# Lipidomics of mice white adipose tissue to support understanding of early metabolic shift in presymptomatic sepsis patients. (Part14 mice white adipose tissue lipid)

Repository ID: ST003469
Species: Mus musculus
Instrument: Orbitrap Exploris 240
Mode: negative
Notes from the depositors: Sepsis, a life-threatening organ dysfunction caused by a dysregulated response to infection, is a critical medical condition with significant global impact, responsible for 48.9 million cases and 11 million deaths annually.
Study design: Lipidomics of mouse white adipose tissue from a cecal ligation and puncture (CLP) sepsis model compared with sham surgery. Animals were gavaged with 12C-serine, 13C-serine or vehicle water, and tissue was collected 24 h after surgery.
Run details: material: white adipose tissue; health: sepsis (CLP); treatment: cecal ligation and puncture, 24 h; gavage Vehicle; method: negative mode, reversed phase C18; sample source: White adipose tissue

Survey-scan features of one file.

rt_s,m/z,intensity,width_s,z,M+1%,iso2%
314,548.167,6.5e5,7,1,30,12
314,588.181,3.5e5,4,1,47,87
314,221.025,3.5e5,70,-,-,-
314,567.179,2.3e5,5,1,32,66
314,589.313,2.3e5,6,1,33,-
314,949.505,1.6e5,6,1,61,-
315,554.202,5.2e5,7,1,33,62
315,297.047,1.7e5,10,-,-,-
316,239.949,2.8e5,17,-,-,-
316,225.897,2.7e5,75,-,-,-
316,229.874,2.0e5,76,-,-,-
316,512.166,1.4e5,68,-,-,-
318,884.053,1.7e5,4,-,-,-
318,838.011,3.0e5,4,-,-,-
318,840.008,2.4e5,4,-,-,-
318,261.892,2.3e5,5,-,-,-
318,886.062,2.2e5,8,1,66,-
318,841.008,2.2e5,3,-,-,-
318,653.088,2.1e5,6,1,57,44
318,850.038,1.6e5,5,-,-,-
318,774.039,1.6e5,5,1,73,-
319,203.087,6.2e5,5,-,-,-
319,894.083,4.5e5,6,1,65,38
319,877.039,3.7e5,5,-,-,-
319,893.086,3.6e5,7,-,-,-
319,824.544,3.4e5,6,1,46,-
319,834.036,2.4e5,5,-,-,-
319,902.114,2.4e5,8,-,-,-
319,201.071,1.7e5,4,-,-,-
320,816.142,2.2e5,5,1,80,-
320,203.074,2.2e5,6,-,-,-
320,901.037,1.9e5,5,-,-,-
320,892.083,3.7e5,9,-,-,-
320,873.160,3.3e5,6,1,60,-
320,903.115,2.5e5,6,1,74,-
320,802.121,2.4e5,6,1,70,67
320,928.014,2.3e5,5,1,72,77
320,866.008,2.1e5,4,1,84,-
320,902.038,2.1e5,5,1,58,-
320,938.043,1.9e5,3,1,75,48
320,891.008,1.9e5,4,1,81,103
320,818.066,1.4e5,8,1,67,-
321,876.038,4.6e5,5,-,-,-
321,833.034,3.2e5,5,-,-,-
321,835.033,3.1e5,5,1,49,40
321,831.113,2.8e5,6,-,-,-
321,832.111,2.4e5,6,-,-,-
322,815.141,2.5e5,5,-,-,-
322,917.025,1.3e5,5,-,-,-
322,907.533,4.6e5,7,1,55,18
322,813.537,1.7e5,6,-,-,-
323,771.517,2.0e5,7,1,57,-
326,898.559,6.6e5,6,1,59,21
327,812.041,7.9e5,5,1,59,-
327,842.127,6.2e5,5,1,75,51
327,1007.148,4.4e5,6,1,99,102
327,803.105,3.8e5,6,-,-,-
327,806.497,3.4e5,7,1,59,22
327,785.180,2.4e5,5,1,58,59
327,1020.019,2.3e5,5,1,85,50
327,1439.303,2.1e5,3,1,97,90
327,846.154,2.1e5,5,1,73,80
327,845.076,1.8e5,5,1,51,77
327,1018.020,1.7e5,5,1,88,-
327,874.050,1.5e5,5,1,56,-
327,818.028,1.5e5,5,1,47,-
327,830.104,1.5e5,5,-,-,-
327,472.137,1.4e5,5,-,-,-
327,1028.049,3.9e5,6,1,76,110
327,804.106,3.5e5,5,1,75,36
327,956.151,3.1e5,6,1,79,77
327,931.130,2.7e5,5,1,61,41
327,930.133,2.3e5,5,-,-,-
327,820.073,2.3e5,7,1,50,-
327,929.131,2.3e5,6,-,-,-
327,1038.078,1.9e5,5,1,101,82
327,875.156,1.7e5,15,1,58,45
327,297.047,1.5e5,7,1,23,-
327,474.134,1.4e5,5,1,19,24
327,872.052,1.3e5,6,1,74,-
327,856.180,1.3e5,5,1,72,63
328,1011.129,1.8e5,6,1,56,34
329,884.053,2.1e5,26,-,-,-
330,498.153,1.4e5,5,1,23,83
331,848.544,3.0e5,13,1,51,-
331,221.889,1.5e5,49,-,-,-
332,831.503,2.0e5,6,-,-,-
333,219.845,7.5e5,77,-,-,-
333,299.002,2.1e5,79,-,-,-
334,832.512,3.9e5,9,-,-,-
334,313.968,1.4e5,53,-,-,-
335,925.505,2.9e5,6,1,52,18
335,748.513,1.9e5,7,1,38,-
335,928.015,1.8e5,4,1,59,60
335,885.054,1.4e5,22,-,-,-
335,806.135,6.8e5,5,1,62,57
335,779.115,6.4e5,5,1,70,93
335,798.528,5.0e5,6,1,49,20
335,876.038,2.2e5,5,1,66,-
335,902.114,2.2e5,7,1,87,71
335,789.144,2.1e5,5,1,76,57
335,987.476,2.1e5,5,1,47,-
335,886.054,1.7e5,16,-,-,-
336,257.819,2.0e5,48,-,-,-
337,256.955,4.2e5,80,-,-,-
338,229.921,2.5e5,76,-,-,-
339,219.892,1.4e5,51,-,-,-
342,1030.047,8.0e5,6,1,61,44
342,1028.049,7.1e5,6,1,87,-
342,1009.129,3.8e5,7,1,88,84
342,1020.018,3.2e5,6,1,65,55
342,552.463,1.5e5,5,1,39,-
343,893.155,7.2e5,10,-,-,-
343,894.156,7.0e5,9,-,-,-
343,1038.077,4.1e5,5,1,84,80
343,1007.148,3.2e5,11,-,-,-
343,1018.020,2.2e5,7,1,97,-
343,956.153,1.8e5,7,1,78,80
343,897.152,1.7e5,9,-,-,-
343,544.173,2.0e5,6,1,33,91
343,255.822,1.8e5,53,-,-,-
346,263.889,1.5e5,54,-,-,-
346,859.110,1.4e5,6,-,-,-
347,833.518,8.5e5,7,1,51,15
347,829.115,6.9e5,6,1,66,57
347,857.131,2.5e5,6,1,78,-
347,848.039,7.1e5,5,1,64,85
347,824.544,7.1e5,15,-,-,-
347,838.011,6.2e5,7,1,73,-
347,743.139,4.3e5,6,-,-,-
347,744.139,3.3e5,6,-,-,-
347,878.032,2.7e5,5,1,78,90
347,760.492,2.5e5,7,1,51,13
347,789.144,2.1e5,5,1,60,55
347,231.917,1.8e5,70,-,-,-
347,870.001,1.7e5,6,1,58,54
347,818.158,1.4e5,5,1,68,-
347,862.096,1.3e5,5,1,58,81
348,874.559,7.9e5,13,1,55,20
348,840.009,7.5e5,7,1,53,46
348,952.051,2.2e5,6,1,80,99
348,858.069,2.2e5,5,1,54,48
348,843.006,1.7e5,6,1,58,18
348,817.158,1.6e5,6,-,-,-
348,829.980,1.3e5,7,1,63,64
349,782.497,2.9e5,7,1,46,13
349,863.163,2.6e5,5,1,77,77
349,502.137,2.1e5,71,-,-,-
349,774.529,5.6e5,11,1,45,12
350,215.868,4.6e5,76,-,-,-
350,210.950,4.6e5,78,-,-,-
350,944.020,1.9e5,6,-,-,-
351,221.842,4.9e5,76,-,-,-
352,1009.129,7.2e5,7,1,82,77
352,803.105,6.3e5,7,1,77,64
352,1007.148,5.8e5,7,1,85,-
352,929.132,2.5e5,7,1,89,103
353,1020.018,5.2e5,7,1,74,61
353,1018.020,4.3e5,7,1,82,-
353,956.151,3.0e5,7,1,92,73
353,1038.077,6.0e5,7,1,78,78
354,825.548,3.0e5,16,-,-,-
354,570.189,2.0e5,6,1,36,104
355,778.044,8.8e5,6,1,65,102
355,788.073,6.1e5,6,1,71,80
355,798.102,1.5e5,5,1,59,37
355,769.148,8.0e5,6,1,60,43
355,733.550,3.1e5,7,1,54,-
355,770.013,2.5e5,6,1,52,60
355,768.016,1.8e5,6,1,74,-
358,572.212,3.7e5,6,1,34,75
358,939.161,1.8e5,7,-,-,-
358,859.534,5.4e5,7,1,50,15
358,564.181,3.2e5,7,1,31,43
359,562.184,3.6e5,7,-,-,-
359,808.512,2.3e5,10,1,56,-
360,892.083,2.2e5,9,1,74,97
360,940.162,1.8e5,7,1,77,42
360,888.061,8.8e5,6,1,74,61
360,905.977,1.5e5,6,1,74,95
360,833.109,1.4e5,5,1,63,28
360,868.533,1.3e5,7,1,49,-
361,806.135,8.1e5,6,1,69,63
361,758.497,3.3e5,7,1,41,-
361,876.039,2.9e5,5,1,47,-
361,341.049,2.8e5,52,-,-,-
361,866.008,1.7e5,5,1,77,-
361,831.112,1.5e5,6,-,-,-
361,914.011,1.3e5,6,1,83,73
361,891.008,1.3e5,5,1,71,99
362,832.111,1.5e5,5,-,-,-
362,493.242,2.3e5,49,-,-,-
364,209.834,1.9e5,53,-,-,-
365,205.840,5.4e5,53,-,-,-
365,303.939,1.9e5,50,-,-,-
366,207.837,5.7e5,53,-,-,-
367,854.042,1.0e6,5,1,70,-
367,874.099,3.8e5,4,1,68,-
367,846.011,2.7e5,5,1,81,61
367,878.124,2.5e5,3,1,58,-
